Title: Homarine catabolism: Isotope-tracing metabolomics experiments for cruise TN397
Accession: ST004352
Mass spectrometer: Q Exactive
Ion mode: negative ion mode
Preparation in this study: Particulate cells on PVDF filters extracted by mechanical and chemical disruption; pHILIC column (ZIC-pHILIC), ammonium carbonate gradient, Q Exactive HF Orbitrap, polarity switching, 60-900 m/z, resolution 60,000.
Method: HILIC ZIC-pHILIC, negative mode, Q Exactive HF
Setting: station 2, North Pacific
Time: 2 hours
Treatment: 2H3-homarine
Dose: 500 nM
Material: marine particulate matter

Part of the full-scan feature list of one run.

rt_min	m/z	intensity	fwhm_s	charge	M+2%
1.54	212.075	6.6e7	17	1	4
1.56	61.001	6.0e5	45	-	-
1.65	61.017	9.9e5	5	-	-
1.67	61.987	4.7e6	14	-	-
1.67	61.017	1.0e6	12	-	-
1.67	207.012	7.6e5	6	1	-
1.72	81.045	8.0e5	35	-	-
1.72	66.008	6.1e5	4	-	-
1.75	61.987	4.1e6	6	-	-
1.81	149.060	6.5e5	7	1	-
1.82	115.075	1.1e6	8	1	-
1.84	159.084	1.4e6	8	1	-
1.89	61.987	3.8e6	8	-	-
1.90	82.040	1.3e6	4	-	-
1.95	92.024	1.3e6	20	-	-
1.95	120.056	9.1e5	29	1	-
1.95	105.045	6.8e5	10	-	-
1.97	82.040	1.6e6	9	-	-
2.00	61.987	4.1e6	7	-	-
2.00	135.044	9.3e5	6	-	-
2.00	80.964	8.4e5	15	-	-
2.03	61.016	7.1e5	4	-	-
2.07	80.964	1.0e6	16	-	-
2.12	61.987	4.1e6	4	-	-
2.18	101.060	8.5e5	7	-	-
2.21	105.045	6.7e5	12	-	-
2.22	109.009	8.3e5	5	-	-
2.24	91.021	4.3e6	5	-	-
2.24	61.987	4.1e6	11	-	-
2.27	121.028	4.7e6	5	1	-
2.27	209.045	6.1e5	5	1	-
2.28	182.012	9.3e5	4	-	-
2.28	265.129	7.4e5	5	1	-
2.28	221.068	5.8e5	5	-	-
2.30	121.051	6.8e5	18	-	-
2.31	87.044	1.4e6	5	-	-
2.33	80.964	8.8e5	11	-	-
2.33	85.028	6.0e5	9	1	-
2.34	61.987	3.5e6	7	-	-
2.34	61.017	7.1e5	7	-	-
